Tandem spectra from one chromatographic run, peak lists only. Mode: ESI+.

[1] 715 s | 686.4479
high	686.451
low	475.291,671.116,683.439

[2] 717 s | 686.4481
high	686.449
low	670.783,671.128,671.771,683.429

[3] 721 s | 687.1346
high	687.136
mid	685.435
low	447.303,525.359,559.516,615.493,616.497,670.786,671.124,679.466

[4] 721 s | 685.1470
high	615.496,616.502
mid	331.212,467.311,505.337,615.440,617.517,671.452,679.457,683.438

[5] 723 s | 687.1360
high	687.135
mid	685.437
low	380.744,389.250,409.270,467.302,496.826,615.500,616.506,670.782

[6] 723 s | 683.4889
high	615.497,616.499
mid	380.246,389.249,438.286,467.811,554.370,671.095,680.460,681.425

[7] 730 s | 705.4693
high	705.468
mid	641.517,686.803
low	439.384,642.514,690.792

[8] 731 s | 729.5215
high	661.542,662.538
mid	439.386,663.545,727.468,727.977
low	440.381,461.355,685.445,705.459

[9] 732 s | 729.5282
high	661.540,662.544
mid	439.379,461.357,663.550,685.435,727.477,727.972
low	440.380,686.444

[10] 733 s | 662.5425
high	439.382,662.543
mid	183.178,411.353,440.385,461.360,462.364
low	383.317,433.324,489.391

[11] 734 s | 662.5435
high	439.380,662.542
mid	183.173,411.345,440.378,461.360,462.369,467.410
low	433.333,489.392

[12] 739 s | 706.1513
high	706.145
mid	411.348,439.378,495.444
low	183.173,383.316,440.376,467.410

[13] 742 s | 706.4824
high	706.483
low	383.321,411.344,439.382,495.437,496.449

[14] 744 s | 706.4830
high	706.484
low	183.174,331.209,383.311,409.281,439.383,447.293,495.452

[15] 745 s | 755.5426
high	687.555,688.558
mid	689.550
low	383.319,405.299,465.400

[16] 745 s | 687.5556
high	687.556
mid	383.311
low	384.317,405.304,465.398,487.368,521.459,522.473,543.440,685.428

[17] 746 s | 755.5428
high	687.554,688.556
mid	689.561
low	90.979,383.316,405.294,465.391,521.458,522.468

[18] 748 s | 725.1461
high	725.148
mid	661.540,685.434,706.143,706.487
low	383.317,521.451,662.546,686.435,706.816

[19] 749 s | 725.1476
high	725.148
mid	661.540,685.440,686.436,706.146,709.473
low	417.249,706.486,709.817

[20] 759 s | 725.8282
high	725.827
low	661.546,685.444,686.439

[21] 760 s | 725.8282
high	725.830
low	661.540,685.438,686.441

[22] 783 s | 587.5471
high	587.549
low	158.960

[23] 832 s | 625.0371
high	622.029
mid	540.005,623.032
low	477.989,558.017

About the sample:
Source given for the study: food metagenome
Acquired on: maXis
Method: C18 RP-UHPLC, maXis Impact QTOF, positive mode
Material: beet
Treatment: raw
Extract: ethanol
Dataset: Qiime2 Metabolomics Plugin - Tutorial - Categorical Data
